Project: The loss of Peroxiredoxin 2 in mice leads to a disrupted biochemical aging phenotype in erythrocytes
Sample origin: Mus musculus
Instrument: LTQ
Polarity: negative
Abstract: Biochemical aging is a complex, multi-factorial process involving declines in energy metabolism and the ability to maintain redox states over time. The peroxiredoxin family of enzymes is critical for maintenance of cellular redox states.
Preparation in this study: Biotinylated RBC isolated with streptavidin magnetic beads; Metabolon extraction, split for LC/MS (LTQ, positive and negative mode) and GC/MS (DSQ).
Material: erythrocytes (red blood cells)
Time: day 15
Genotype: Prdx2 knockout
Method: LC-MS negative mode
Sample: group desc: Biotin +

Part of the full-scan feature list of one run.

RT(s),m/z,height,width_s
315,650.4,2.9e3,6
315,793.0,2.9e3,3
315,156.5,2.6e3,4
315,484.3,2.4e3,4
315,218.2,2.1e3,6
315,497.2,1.9e3,6
315,638.4,1.9e3,3
315,588.5,1.7e3,2
315,455.2,1.2e4,4
315,454.4,1.1e4,3
315,473.2,1.0e4,3
315,262.2,9.6e3,3
315,488.3,9.4e3,3
315,375.1,8.9e3,4
315,433.2,7.4e3,2
315,407.4,7.3e3,5
315,761.6,5.3e3,2
315,835.4,4.3e3,2
315,472.1,4.3e3,3
315,388.2,4.0e3,2
315,207.2,4.0e3,6
315,483.3,3.9e3,4
315,233.2,3.9e3,6
315,452.4,3.5e3,2
315,828.0,3.5e3,3
315,500.1,2.9e3,4
315,348.4,2.8e3,5
315,504.5,2.7e3,5
315,435.3,2.5e3,3
315,571.1,2.3e3,2
315,421.5,2.1e3,7
315,596.6,1.7e3,5
315,593.9,1.5e3,3
315,572.5,1.3e3,3
315,144.3,6.8e3,5
315,167.1,5.6e3,14
315,451.4,3.6e3,2
315,460.5,3.3e3,2
315,679.7,2.4e3,2
315,586.4,1.7e3,5
315,729.7,1.5e3,3
316,744.4,5.4e3,4
316,146.1,5.4e3,4
316,356.3,5.2e3,3
316,465.5,5.1e3,2
316,746.5,2.8e3,2
316,570.3,2.5e3,4
316,423.7,2.3e3,3
316,308.3,2.2e3,3
316,592.6,1.9e3,4
316,573.5,1.5e3,4
316,366.3,8.5e3,2
316,168.2,4.2e3,3
316,120.2,3.9e3,13
316,118.2,3.1e3,8
316,549.0,2.9e3,3
316,871.2,2.7e3,4
316,665.4,2.2e3,3
317,286.3,1.2e4,3
317,406.3,9.4e3,7
317,208.2,8.9e3,3
317,776.0,8.2e3,3
317,287.2,7.0e3,3
317,859.7,5.6e3,6
317,432.4,5.3e3,4
317,872.4,1.1e4,4
317,502.4,1.1e4,3
317,649.7,1.0e4,2
317,532.2,9.4e3,4
317,560.5,9.3e3,6
317,525.3,9.2e3,4
317,550.5,6.9e3,3
317,848.2,6.9e3,4
317,883.4,6.6e3,3
317,306.4,6.5e3,4
317,630.3,6.4e3,5
317,136.2,6.2e3,4
317,503.4,6.0e3,2
317,535.3,6.0e3,2
317,552.4,5.2e3,2
317,452.7,5.2e3,3
317,690.4,5.1e3,3
317,362.1,4.3e3,5
317,336.5,4.2e3,3
317,836.0,3.8e3,4
317,585.4,2.4e3,4
318,874.7,1.2e4,2
318,464.6,1.2e4,5
318,671.5,1.1e4,3
318,232.7,1.0e4,2
318,272.5,9.3e3,3
318,138.2,9.1e3,2
318,763.5,7.7e3,3
318,419.5,7.7e3,5
318,718.6,7.4e3,2
318,680.1,7.1e3,2
318,465.2,5.8e3,5
318,806.2,5.2e3,2
318,822.4,5.2e3,2
318,516.7,4.9e3,3
318,600.4,4.0e3,3
318,440.3,1.1e4,3
318,858.6,1.1e4,6
318,148.3,1.1e4,3
318,141.2,1.0e4,3
318,632.3,9.3e3,2
318,461.9,8.7e3,3
318,877.4,8.3e3,5
318,376.2,7.7e3,3
318,335.4,7.4e3,2
318,235.3,7.0e3,2
318,416.3,6.9e3,9
318,378.4,5.7e3,2
318,350.4,4.9e3,5
318,574.4,4.5e3,4
318,485.5,1.2e4,3
318,487.2,1.1e4,5
318,361.2,9.9e3,2
318,471.2,8.5e3,4
318,509.7,6.6e3,2
318,656.4,4.5e3,3
319,309.3,1.1e4,2
319,448.4,8.7e3,4
319,875.5,7.2e3,3
319,390.9,6.1e3,2
319,125.2,4.4e3,19
319,689.1,3.9e3,3
319,128.2,2.5e3,2
319,134.3,9.5e3,2
319,371.3,9.4e3,3
319,392.2,8.8e3,2
319,488.4,6.6e3,2
319,195.2,6.1e3,2
319,497.9,3.9e3,2
319,470.4,3.8e3,4
319,304.2,3.0e3,4
320,364.2,1.2e4,1
320,275.2,1.1e4,3
320,489.3,9.7e3,1
320,358.5,9.6e3,5
320,388.3,8.0e3,1
320,182.2,6.2e3,1
320,210.5,5.6e3,3
320,512.4,5.4e3,7
320,761.6,5.3e3,2
320,608.5,4.8e3,2
320,303.4,8.5e3,2
320,663.1,4.6e3,7
320,354.5,3.6e3,1
320,719.3,3.6e3,3
320,637.0,2.8e3,5
320,691.6,2.0e3,2
320,423.4,1.1e4,5
320,774.6,9.7e3,3
320,363.7,8.6e3,3
320,474.7,8.2e3,4
320,539.7,4.8e3,3
320,658.9,3.7e3,3
320,594.7,3.5e3,3
321,573.7,1.2e4,3
321,366.3,1.2e4,3
321,476.5,1.1e4,2
321,529.5,1.0e4,2
321,130.1,8.6e3,3
321,526.5,8.4e3,3
321,452.4,8.2e3,2
321,492.6,7.9e3,4
321,551.2,7.6e3,3
321,543.1,7.6e3,4
321,890.5,7.5e3,2
321,869.6,6.5e3,3
321,693.5,5.5e3,6
321,194.2,5.5e3,2
321,537.6,4.6e3,3
321,921.2,3.8e3,5
321,449.8,3.1e3,2
321,337.4,1.3e4,2
321,501.1,1.2e4,2
321,372.3,1.1e4,5
321,600.3,1.1e4,1
321,842.3,1.1e4,3
321,667.6,9.4e3,2
321,565.0,8.1e3,2
321,377.2,7.9e3,2
321,614.3,7.5e3,3
321,640.6,5.8e3,4
321,563.4,4.5e3,2
321,436.2,3.8e3,3
321,557.8,3.1e3,2
321,137.2,1.1e4,11
321,875.1,1.1e4,2
321,687.9,8.0e3,3
321,296.3,6.8e3,3
321,188.3,6.2e3,7
321,177.1,6.2e3,4
321,485.3,6.0e3,5
321,521.3,5.6e3,3
321,504.2,4.9e3,3
321,623.6,4.1e3,3
321,602.5,4.0e3,3
321,617.5,3.6e3,4
321,533.0,2.9e3,6
321,889.3,1.7e3,3
322,498.4,1.1e4,5
322,272.3,9.8e3,2
322,438.6,9.4e3,5
322,221.2,9.3e3,4
322,480.7,9.3e3,3
322,491.5,6.5e3,4
322,288.7,5.6e3,2
322,692.4,4.3e3,9
322,554.4,4.1e3,4
322,616.6,3.4e3,2
322,142.2,3.3e3,3
322,496.2,7.4e3,2
322,415.0,6.6e3,3
322,661.1,6.1e3,2
322,461.4,5.4e3,2
322,689.8,5.1e3,4
322,652.6,4.7e3,2
322,389.5,3.6e3,2
322,671.5,3.0e3,3
322,609.6,2.8e3,4
322,894.8,2.5e3,3
323,360.3,7.7e3,4
323,362.3,5.7e3,2
323,531.4,4.5e3,4
323,871.2,4.4e3,4
323,870.3,4.1e3,3
323,746.6,4.1e3,6
323,207.3,4.0e3,4
323,176.2,3.8e3,6
323,515.8,3.5e3,5
323,598.5,2.9e3,2
323,265.2,1.1e4,2
323,323.4,9.8e3,4
323,369.3,6.7e3,6
323,263.3,3.9e3,3
323,841.8,3.1e3,2
323,568.1,1.2e4,2
323,656.1,8.4e3,2
323,670.3,8.1e3,7
323,487.4,7.2e3,3
323,657.1,6.2e3,6
323,630.7,5.6e3,8
323,178.4,5.0e3,5
323,128.2,3.3e3,2
323,132.1,3.1e3,2
323,806.4,2.0e3,3
324,527.2,1.2e4,2
324,619.2,1.1e4,2
324,381.3,8.7e3,2
324,589.4,7.8e3,2
324,335.3,6.2e3,10
324,356.3,6.1e3,7
324,566.4,6.1e3,2
324,377.3,5.0e3,7
324,391.2,4.8e3,3
324,724.6,4.4e3,5
324,538.8,3.8e3,7
324,678.7,3.3e3,6
324,595.9,3.1e3,2
324,730.4,3.0e3,5
324,625.9,2.3e3,4
324,798.5,2.0e3,3
324,780.7,2.0e3,3
324,420.7,8.7e3,3
324,433.4,6.1e3,2
324,817.4,5.0e3,3
324,667.0,4.9e3,6
324,436.8,4.6e3,7
324,120.2,4.3e3,4
324,466.4,3.8e3,4
324,675.8,3.7e3,2
324,869.3,2.9e3,3
324,429.3,1.1e4,2
324,309.3,1.1e4,2
324,388.9,9.3e3,6
324,419.2,7.8e3,5
324,478.4,7.1e3,4
324,870.0,7.0e3,5
324,334.5,6.1e3,3
324,111.0,6.0e3,7
324,822.0,5.9e3,5
324,463.6,5.5e3,4
324,174.2,5.1e3,9
324,593.7,5.1e3,3
324,666.3,4.2e3,3
324,470.3,4.1e3,6
324,631.8,3.9e3,3
324,684.4,3.7e3,4
324,553.0,3.5e3,5
325,588.5,1.1e4,6
325,636.5,1.0e4,4
325,653.2,9.5e3,4
325,337.3,8.9e3,2
325,362.9,7.6e3,5
325,368.3,5.6e3,8
325,287.2,5.2e3,4
325,245.1,4.7e3,4
325,715.5,4.7e3,3
325,308.3,4.0e3,4
325,154.3,2.8e3,8
325,615.0,2.5e3,3
325,591.5,2.4e3,3
325,706.1,2.2e3,2
325,235.2,1.2e4,2
325,543.9,1.1e4,2
325,316.6,9.0e3,4
325,431.4,9.0e3,4
325,456.4,8.4e3,4
325,361.2,8.1e3,5
325,479.5,7.4e3,3
325,465.5,6.3e3,3
325,570.4,5.6e3,6
325,247.2,4.9e3,3
325,527.7,4.8e3,3
325,682.2,4.1e3,3
325,262.3,3.9e3,9
325,461.5,3.5e3,3
325,264.7,3.3e3,2
325,837.2,3.3e3,3
326,342.6,9.6e3,7
326,500.3,8.4e3,3
326,451.3,7.2e3,3
326,433.2,6.8e3,5
326,694.3,6.7e3,4
326,608.8,6.5e3,2
326,695.1,6.2e3,2
326,244.2,5.9e3,4
326,526.7,5.9e3,3
326,622.8,5.8e3,7
326,660.0,5.4e3,5
326,902.4,4.8e3,2
326,514.3,4.4e3,5
326,502.9,4.3e3,3
326,555.6,4.1e3,4
326,708.3,4.1e3,4
326,523.2,3.3e3,5
326,935.6,2.2e3,2
326,772.5,2.0e3,3
326,455.4,1.3e4,8
326,606.6,1.1e4,2
326,582.8,8.7e3,3
326,607.5,8.1e3,3
326,212.2,7.5e3,2
326,637.8,7.0e3,2
326,821.8,6.9e3,2
326,412.4,6.0e3,5
326,428.2,5.7e3,5
326,622.5,5.3e3,4
326,450.5,5.2e3,5
326,170.1,3.9e3,5
326,440.4,1.2e4,3
326,441.3,8.9e3,6
326,861.0,7.9e3,7
326,144.3,6.7e3,11
326,195.2,4.6e3,4
326,737.6,4.2e3,7
326,734.7,3.0e3,3
327,351.4,1.2e4,4
327,471.3,9.5e3,4
327,442.4,6.4e3,4
327,418.4,5.9e3,4
327,194.4,5.1e3,3
327,619.5,4.6e3,3
327,575.6,3.4e3,3
327,413.4,9.4e3,4
327,590.6,8.0e3,3
327,434.3,6.9e3,5
327,478.9,5.2e3,3
327,462.4,4.6e3,3
327,675.4,4.4e3,3
327,642.7,2.6e3,3
328,415.3,7.5e3,10
328,593.4,6.9e3,2
328,644.6,6.6e3,6
328,707.7,5.0e3,3
328,661.7,4.6e3,4
328,322.4,3.8e3,3
328,612.4,3.2e3,3
328,616.4,3.2e3,2
328,740.5,3.1e3,7
328,671.9,2.7e3,4
328,562.2,2.1e3,4
328,448.5,6.9e3,11
328,408.3,4.7e3,9
328,505.1,4.6e3,6
328,438.3,4.5e3,3
328,868.2,4.1e3,2
328,779.7,3.9e3,9
328,296.3,3.6e3,7
328,566.7,3.3e3,2
328,847.6,7.9e3,4
328,355.3,7.0e3,11
328,132.3,6.6e3,4
328,443.4,6.4e3,6
328,748.7,5.3e3,3
328,148.2,5.2e3,4
329,522.1,1.2e4,1
